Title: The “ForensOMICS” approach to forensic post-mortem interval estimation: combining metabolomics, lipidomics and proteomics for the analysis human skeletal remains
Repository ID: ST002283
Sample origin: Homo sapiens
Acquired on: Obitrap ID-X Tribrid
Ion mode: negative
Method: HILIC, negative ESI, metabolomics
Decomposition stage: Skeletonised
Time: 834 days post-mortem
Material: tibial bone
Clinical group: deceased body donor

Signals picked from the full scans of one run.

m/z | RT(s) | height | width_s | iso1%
677.106 | 131 | 2.7e4 | 3 | -
697.152 | 131 | 2.6e4 | 5 | -
553.327 | 131 | 1.0e5 | 5 | 38
526.307 | 131 | 7.0e4 | 6 | 42
697.991 | 131 | 4.3e4 | 6 | -
447.310 | 131 | 4.1e4 | 9 | -
837.139 | 131 | 3.5e4 | 6 | -
416.336 | 131 | 3.1e4 | 5 | -
479.015 | 131 | 3.1e4 | 6 | -
794.978 | 131 | 3.0e4 | 4 | -
727.102 | 131 | 2.9e4 | 5 | -
656.067 | 131 | 2.6e4 | 8 | -
365.235 | 131 | 2.4e4 | 4 | -
650.313 | 133 | 5.7e4 | 5 | 60
811.453 | 133 | 2.8e4 | 8 | 69
427.247 | 133 | 2.6e4 | 7 | -
379.117 | 133 | 2.6e4 | 3 | -
564.328 | 133 | 2.5e4 | 7 | -
421.046 | 133 | 5.7e4 | 6 | -
503.326 | 133 | 5.1e4 | 5 | 33
375.165 | 133 | 3.7e4 | 5 | -
513.080 | 133 | 3.6e4 | 7 | -
395.242 | 133 | 3.6e4 | 7 | -
417.284 | 133 | 3.2e4 | 23 | -
528.306 | 133 | 2.5e4 | 6 | -
394.294 | 134 | 1.2e5 | 6 | 24
730.998 | 134 | 1.1e5 | 6 | 28
388.284 | 134 | 1.1e5 | 6 | 38
420.049 | 134 | 8.0e4 | 8 | -
421.297 | 134 | 7.4e4 | 47 | -
666.982 | 134 | 4.2e4 | 5 | -
390.266 | 134 | 2.5e4 | 4 | -
715.002 | 135 | 8.7e4 | 5 | 29
894.515 | 135 | 7.1e4 | 8 | 61
414.299 | 135 | 4.4e4 | 7 | -
747.988 | 135 | 3.2e4 | 6 | -
511.083 | 135 | 3.0e4 | 6 | -
680.439 | 136 | 7.6e4 | 6 | -
627.144 | 136 | 3.5e4 | 7 | -
412.121 | 137 | 5.4e4 | 16 | -
407.184 | 137 | 5.0e4 | 5 | -
687.128 | 137 | 3.9e4 | 5 | -
681.442 | 137 | 3.8e4 | 5 | -
370.295 | 137 | 3.4e4 | 4 | -
380.315 | 137 | 3.1e4 | 4 | -
446.261 | 137 | 3.0e4 | 17 | -
475.342 | 137 | 2.7e4 | 7 | -
491.248 | 137 | 2.7e4 | 12 | 53
428.315 | 137 | 2.4e4 | 5 | -
460.305 | 138 | 7.0e4 | 5 | 27
525.085 | 138 | 2.8e4 | 4 | -
741.494 | 138 | 2.8e4 | 9 | -
773.445 | 138 | 2.6e4 | 5 | -
443.299 | 138 | 2.6e4 | 7 | -
631.532 | 139 | 7.6e4 | 7 | -
885.589 | 139 | 4.4e4 | 7 | 70
598.394 | 139 | 2.6e4 | 5 | -
555.330 | 140 | 8.5e4 | 5 | 34
605.422 | 140 | 5.0e4 | 7 | -
738.366 | 140 | 4.0e4 | 6 | 54
655.440 | 140 | 4.0e4 | 4 | -
497.091 | 140 | 3.4e4 | 5 | 43
639.432 | 140 | 2.6e4 | 11 | -
477.360 | 140 | 8.6e4 | 5 | 30
559.046 | 140 | 5.7e4 | 5 | 24
495.403 | 140 | 4.1e4 | 15 | -
368.315 | 140 | 2.5e4 | 6 | -
557.049 | 140 | 2.4e4 | 4 | -
445.258 | 141 | 8.4e4 | 39 | -
507.120 | 141 | 8.3e4 | 5 | 38
562.413 | 142 | 5.6e4 | 5 | 30
1049.003 | 142 | 3.5e4 | 7 | -
459.238 | 142 | 2.9e4 | 6 | -
445.220 | 142 | 2.6e4 | 23 | -
355.154 | 142 | 9.0e4 | 4 | 27
724.465 | 142 | 6.4e4 | 6 | 64
376.295 | 142 | 4.9e4 | 6 | -
425.091 | 142 | 3.7e4 | 5 | -
647.107 | 142 | 3.0e4 | 6 | -
648.108 | 142 | 2.4e4 | 4 | -
457.315 | 143 | 4.9e4 | 6 | -
427.088 | 143 | 3.3e4 | 4 | -
960.623 | 143 | 2.6e4 | 4 | -
653.404 | 143 | 1.2e5 | 6 | 43
674.126 | 143 | 3.9e4 | 5 | -
669.456 | 144 | 1.2e5 | 6 | 52
620.498 | 144 | 5.8e4 | 7 | 41
611.487 | 144 | 5.3e4 | 7 | -
755.509 | 144 | 3.6e4 | 9 | 48
753.491 | 144 | 2.6e4 | 10 | 72
718.415 | 145 | 1.1e5 | 5 | 39
540.329 | 145 | 1.1e5 | 6 | 30
497.419 | 145 | 6.7e4 | 6 | -
847.110 | 145 | 3.6e4 | 8 | -
601.374 | 145 | 3.2e4 | 17 | -
733.134 | 145 | 1.2e5 | 6 | 59
815.402 | 145 | 4.2e4 | 5 | 58
578.866 | 145 | 3.8e4 | 29 | -
769.411 | 145 | 2.8e4 | 5 | -
750.124 | 145 | 2.5e4 | 11 | -
740.436 | 145 | 2.5e4 | 4 | -
657.136 | 146 | 9.3e4 | 5 | 57
763.520 | 146 | 7.8e4 | 9 | -
765.535 | 146 | 7.4e4 | 9 | 55
750.480 | 146 | 6.6e4 | 6 | 40
453.356 | 146 | 4.6e4 | 6 | -
394.331 | 146 | 3.8e4 | 8 | -
576.861 | 146 | 3.1e4 | 20 | -
634.343 | 146 | 2.8e4 | 3 | -
751.124 | 146 | 2.6e4 | 5 | -
612.491 | 146 | 2.6e4 | 5 | -
553.125 | 146 | 2.5e4 | 11 | -
493.068 | 146 | 1.3e5 | 9 | 41
369.157 | 146 | 1.2e5 | 18 | -
730.437 | 146 | 1.0e5 | 16 | -
403.117 | 146 | 1.0e5 | 5 | 30
443.347 | 146 | 4.4e4 | 6 | 31
489.323 | 146 | 2.5e4 | 11 | -
488.891 | 146 | 2.5e4 | 28 | -
374.905 | 147 | 4.7e4 | 35 | -
566.344 | 148 | 5.2e4 | 7 | 44
472.337 | 148 | 4.6e4 | 4 | -
439.352 | 148 | 4.2e4 | 12 | 36
452.311 | 148 | 3.1e4 | 15 | -
519.388 | 148 | 3.0e4 | 11 | -
504.864 | 148 | 2.9e4 | 15 | -
606.439 | 148 | 2.7e4 | 9 | -
523.435 | 148 | 2.5e4 | 19 | -
769.523 | 148 | 6.4e4 | 9 | 40
421.069 | 148 | 6.0e4 | 5 | 34
505.089 | 148 | 5.3e4 | 3 | -
576.428 | 148 | 4.6e4 | 5 | -
482.086 | 148 | 3.6e4 | 4 | -
699.502 | 148 | 3.5e4 | 6 | 38
764.523 | 148 | 3.4e4 | 8 | -
368.888 | 148 | 3.0e4 | 15 | -
738.480 | 148 | 2.6e4 | 4 | -
619.186 | 148 | 2.5e4 | 3 | -
465.302 | 148 | 2.5e4 | 7 | -
641.374 | 149 | 7.9e4 | 14 | -
683.421 | 149 | 6.0e4 | 14 | 65
772.483 | 149 | 5.7e4 | 13 | -
600.374 | 149 | 5.5e4 | 14 | -
469.276 | 149 | 4.8e4 | 5 | -
439.304 | 149 | 4.6e4 | 5 | -
573.196 | 149 | 3.3e4 | 5 | -
613.391 | 149 | 2.9e4 | 12 | 43
837.591 | 149 | 2.9e4 | 4 | -
522.200 | 149 | 2.8e4 | 3 | -
891.515 | 149 | 2.8e4 | 8 | 79
851.608 | 149 | 2.8e4 | 11 | -
893.526 | 149 | 2.8e4 | 9 | -
796.542 | 149 | 2.6e4 | 4 | -
713.471 | 149 | 2.6e4 | 9 | -
436.876 | 149 | 2.4e4 | 26 | -
660.399 | 149 | 7.3e4 | 15 | -
441.193 | 149 | 4.9e4 | 5 | -
594.479 | 149 | 4.4e4 | 8 | -
767.507 | 149 | 4.3e4 | 12 | -
806.623 | 149 | 3.1e4 | 11 | -
709.450 | 149 | 3.0e4 | 5 | -
727.387 | 149 | 2.5e4 | 14 | -
495.181 | 149 | 2.5e4 | 4 | -
422.326 | 150 | 7.1e4 | 5 | 30
401.924 | 150 | 3.3e4 | 9 | -
355.320 | 150 | 3.2e4 | 5 | -
653.448 | 150 | 2.9e4 | 6 | -
605.334 | 150 | 2.7e4 | 21 | -
701.162 | 151 | 7.9e4 | 5 | 39
772.374 | 151 | 7.4e4 | 12 | 56
494.359 | 151 | 7.0e4 | 15 | 22
730.328 | 151 | 6.1e4 | 15 | 40
642.376 | 151 | 5.0e4 | 15 | 39
570.338 | 151 | 4.3e4 | 14 | -
684.338 | 151 | 4.1e4 | 24 | -
646.854 | 151 | 3.3e4 | 21 | -
485.346 | 151 | 3.2e4 | 6 | -
425.316 | 151 | 3.0e4 | 5 | -
577.227 | 151 | 2.9e4 | 5 | -
546.417 | 151 | 2.7e4 | 7 | -
370.077 | 151 | 2.5e4 | 15 | -
535.384 | 151 | 2.5e4 | 43 | -
416.282 | 151 | 9.0e4 | 47 | -
553.034 | 151 | 7.5e4 | 5 | 39
731.439 | 151 | 5.8e4 | 17 | -
442.892 | 151 | 5.3e4 | 35 | -
495.065 | 151 | 3.7e4 | 8 | -
641.425 | 151 | 3.5e4 | 13 | -
648.493 | 151 | 3.4e4 | 5 | 38
593.476 | 152 | 9.4e4 | 14 | -
499.435 | 152 | 7.3e4 | 11 | -
585.490 | 152 | 4.8e4 | 7 | -
579.224 | 152 | 2.7e4 | 4 | -
416.315 | 152 | 7.6e4 | 6 | 25
401.229 | 152 | 5.4e4 | 6 | -
374.210 | 152 | 4.5e4 | 5 | -
494.150 | 152 | 4.4e4 | 15 | 32
751.520 | 152 | 3.6e4 | 24 | -
607.456 | 153 | 3.7e4 | 7 | 50
365.130 | 153 | 2.7e4 | 5 | -
